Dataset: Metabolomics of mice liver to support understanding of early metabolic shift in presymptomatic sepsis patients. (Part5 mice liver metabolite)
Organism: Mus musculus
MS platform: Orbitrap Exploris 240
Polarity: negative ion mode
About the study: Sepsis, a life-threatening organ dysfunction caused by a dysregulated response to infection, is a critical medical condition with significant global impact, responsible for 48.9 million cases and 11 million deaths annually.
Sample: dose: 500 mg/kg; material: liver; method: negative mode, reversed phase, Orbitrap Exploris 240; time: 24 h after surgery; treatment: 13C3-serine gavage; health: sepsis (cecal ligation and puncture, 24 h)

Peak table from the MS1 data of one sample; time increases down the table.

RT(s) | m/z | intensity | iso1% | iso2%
550 | 294.953 | 4.4e4 | - | -
550 | 330.899 | 4.1e4 | - | -
550 | 75.009 | 4.0e4 | - | -
550 | 270.971 | 3.8e4 | - | -
550 | 216.870 | 3.9e4 | - | -
550 | 385.163 | 3.9e4 | - | -
550 | 703.132 | 3.6e4 | - | -
551 | 489.214 | 2.1e5 | - | -
551 | 506.204 | 1.0e5 | - | -
551 | 557.201 | 9.3e4 | - | -
551 | 189.858 | 7.1e4 | - | -
551 | 567.157 | 6.9e4 | - | -
551 | 754.740 | 6.5e4 | - | -
551 | 416.151 | 5.6e4 | - | -
551 | 635.144 | 4.8e4 | - | -
551 | 271.228 | 4.6e4 | - | -
551 | 406.122 | 4.5e4 | - | -
551 | 179.903 | 4.1e4 | - | -
551 | 330.827 | 4.1e4 | - | -
551 | 119.033 | 4.0e4 | - | -
551 | 149.004 | 4.0e4 | - | -
551 | 174.951 | 3.7e4 | - | -
552 | 289.895 | 4.8e4 | - | -
552 | 266.896 | 4.2e4 | - | -
552 | 158.939 | 3.9e4 | - | -
552 | 465.214 | 3.9e4 | - | -
552 | 544.819 | 3.5e4 | - | -
552 | 178.904 | 3.6e4 | - | -
553 | 159.887 | 4.4e4 | - | -
554 | 171.879 | 5.3e4 | - | -
554 | 224.909 | 4.9e4 | - | -
554 | 121.923 | 3.9e4 | - | -
554 | 507.876 | 3.8e4 | - | -
555 | 390.873 | 3.4e4 | - | -
556 | 520.162 | 7.6e4 | - | -
556 | 402.066 | 6.7e4 | - | -
556 | 436.046 | 5.9e4 | - | -
556 | 297.925 | 4.9e4 | - | -
556 | 147.942 | 4.8e4 | - | -
556 | 414.851 | 4.2e4 | - | -
556 | 421.078 | 2.0e5 | - | -
556 | 709.991 | 1.8e5 | 26 | -
556 | 373.204 | 1.7e5 | - | -
556 | 418.130 | 1.2e5 | - | -
556 | 699.962 | 1.0e5 | - | -
556 | 480.103 | 9.4e4 | - | -
556 | 510.133 | 8.9e4 | - | -
556 | 431.107 | 7.9e4 | - | -
556 | 564.060 | 5.8e4 | - | -
556 | 470.074 | 5.6e4 | - | -
556 | 423.076 | 5.0e4 | - | -
556 | 461.178 | 4.7e4 | - | -
556 | 141.936 | 4.7e4 | - | -
556 | 447.092 | 4.4e4 | - | -
556 | 257.920 | 4.3e4 | - | -
556 | 476.088 | 4.3e4 | - | -
556 | 793.690 | 4.2e4 | - | -
556 | 624.755 | 3.9e4 | - | -
556 | 136.984 | 3.9e4 | - | -
556 | 701.960 | 3.8e4 | - | -
557 | 362.941 | 6.6e4 | - | -
557 | 325.907 | 4.0e4 | - | -
558 | 384.861 | 7.7e4 | - | -
558 | 393.894 | 6.3e4 | - | -
558 | 619.290 | 6.1e4 | - | -
558 | 338.874 | 1.3e5 | - | -
558 | 515.823 | 1.0e5 | - | -
558 | 102.933 | 7.1e4 | - | -
558 | 263.866 | 4.9e4 | - | -
558 | 350.858 | 4.2e4 | - | -
558 | 550.800 | 4.1e4 | - | -
558 | 342.824 | 3.7e4 | - | -
558 | 147.935 | 3.7e4 | - | -
558 | 309.174 | 3.5e4 | - | -
558 | 121.923 | 3.4e4 | - | -
559 | 250.145 | 6.7e4 | - | -
559 | 191.932 | 5.2e4 | - | -
559 | 214.880 | 3.6e4 | - | -
560 | 371.292 | 7.2e4 | - | -
560 | 474.781 | 4.1e4 | - | -
560 | 274.960 | 3.6e4 | - | -
560 | 390.872 | 5.4e4 | - | -
560 | 203.074 | 5.1e4 | - | -
560 | 181.907 | 4.0e4 | - | -
560 | 160.893 | 3.8e4 | - | -
560 | 357.922 | 3.8e4 | - | -
560 | 223.951 | 3.8e4 | - | -
560 | 678.797 | 3.5e4 | - | -
561 | 205.883 | 5.3e4 | - | -
561 | 165.844 | 4.2e4 | - | -
561 | 690.748 | 3.5e4 | - | -
562 | 348.839 | 3.6e4 | - | -
562 | 464.803 | 3.9e4 | - | -
563 | 365.885 | 3.8e4 | - | -
563 | 321.872 | 3.5e4 | - | -
564 | 505.173 | 6.5e4 | - | -
564 | 452.923 | 4.8e4 | - | -
565 | 378.157 | 6.2e4 | - | -
565 | 794.085 | 5.0e4 | - | -
565 | 744.784 | 4.0e4 | - | -
566 | 482.166 | 1.9e5 | 35 | 56
566 | 494.192 | 6.1e4 | - | -
566 | 158.939 | 4.5e4 | - | -
566 | 99.926 | 2.3e5 | - | -
566 | 98.939 | 1.9e5 | - | -
566 | 200.859 | 1.6e5 | - | -
566 | 134.895 | 1.4e5 | - | -
566 | 461.159 | 1.1e5 | - | -
566 | 412.192 | 1.1e5 | - | -
566 | 102.933 | 9.9e4 | - | -
566 | 183.856 | 8.9e4 | - | -
566 | 83.931 | 8.2e4 | - | -
566 | 147.947 | 6.9e4 | - | -
566 | 132.923 | 6.8e4 | - | -
566 | 235.827 | 6.2e4 | - | -
566 | 142.929 | 5.7e4 | - | -
566 | 259.872 | 5.6e4 | - | -
566 | 121.923 | 4.6e4 | - | -
566 | 176.949 | 4.3e4 | - | -
566 | 124.891 | 3.8e4 | - | -
566 | 515.201 | 3.4e4 | - | -
567 | 223.901 | 1.4e5 | - | -
567 | 219.951 | 1.1e5 | - | -
567 | 471.115 | 1.1e5 | - | -
567 | 175.962 | 7.0e4 | - | -
567 | 502.224 | 6.8e4 | 50 | -
567 | 607.090 | 5.7e4 | - | -
567 | 294.869 | 4.9e4 | - | -
567 | 502.135 | 4.3e4 | - | -
567 | 455.142 | 4.2e4 | - | -
567 | 290.890 | 4.0e4 | - | -
567 | 564.197 | 3.5e4 | - | -
567 | 418.846 | 3.4e4 | - | -
568 | 492.195 | 1.5e5 | 36 | -
568 | 102.934 | 1.2e5 | - | -
568 | 539.102 | 8.9e4 | - | -
568 | 410.812 | 4.7e4 | - | -
568 | 557.871 | 3.4e4 | - | -
568 | 410.162 | 9.2e4 | - | -
568 | 675.078 | 6.8e4 | - | -
568 | 738.768 | 5.2e4 | - | -
569 | 666.060 | 5.4e4 | - | -
569 | 624.708 | 4.8e4 | - | -
569 | 256.868 | 4.5e4 | - | -
569 | 271.874 | 3.8e4 | - | -
569 | 573.332 | 2.2e5 | 42 | -
569 | 199.887 | 4.4e4 | - | -
569 | 147.942 | 3.9e4 | - | -
569 | 262.858 | 3.5e4 | - | -
569 | 119.033 | 3.5e4 | - | -
570 | 165.844 | 4.7e4 | - | -
570 | 149.004 | 3.6e4 | - | -
570 | 214.926 | 3.6e4 | - | -
571 | 462.878 | 8.2e4 | - | -
571 | 102.933 | 7.5e4 | - | -
572 | 195.874 | 8.2e4 | - | -
573 | 617.358 | 1.6e5 | 33 | -
573 | 185.845 | 1.3e5 | - | -
573 | 355.849 | 4.0e4 | - | -
573 | 463.890 | 3.7e4 | - | -
574 | 582.881 | 3.7e4 | - | -
574 | 342.854 | 3.7e4 | - | -
575 | 541.824 | 3.6e4 | - | -
575 | 157.863 | 3.5e4 | - | -
575 | 661.384 | 8.3e4 | - | -
576 | 178.961 | 3.7e4 | - | -
576 | 530.792 | 3.6e4 | - | -
577 | 219.951 | 1.1e5 | - | -
577 | 705.411 | 6.9e4 | - | -
577 | 556.720 | 4.7e4 | - | -
577 | 451.808 | 4.2e4 | - | -
577 | 202.929 | 4.0e4 | - | -
577 | 162.933 | 3.6e4 | - | -
577 | 305.870 | 3.4e4 | - | -
579 | 102.933 | 7.5e4 | - | -
579 | 204.018 | 5.4e4 | - | -
580 | 624.755 | 3.8e4 | - | -
581 | 219.951 | 1.0e5 | - | -
581 | 203.074 | 3.8e4 | - | -
581 | 186.934 | 3.6e4 | - | -
583 | 619.767 | 5.0e4 | - | -
583 | 102.934 | 7.3e4 | - | -
585 | 458.862 | 4.1e4 | - | -
585 | 172.894 | 5.0e4 | - | -
585 | 604.792 | 4.3e4 | - | -
585 | 744.784 | 3.5e4 | - | -
585 | 588.899 | 3.4e4 | - | -
586 | 105.017 | 3.7e4 | - | -
587 | 463.891 | 3.4e4 | - | -
587 | 738.767 | 5.2e4 | - | -
587 | 278.890 | 4.2e4 | - | -
587 | 188.888 | 4.0e4 | - | -
587 | 384.874 | 3.9e4 | - | -
587 | 654.805 | 3.7e4 | - | -
588 | 477.778 | 3.7e4 | - | -
589 | 219.951 | 9.9e4 | - | -
589 | 398.886 | 3.7e4 | - | -
589 | 209.919 | 3.6e4 | - | -
589 | 483.792 | 3.6e4 | - | -
590 | 223.901 | 1.1e5 | - | -
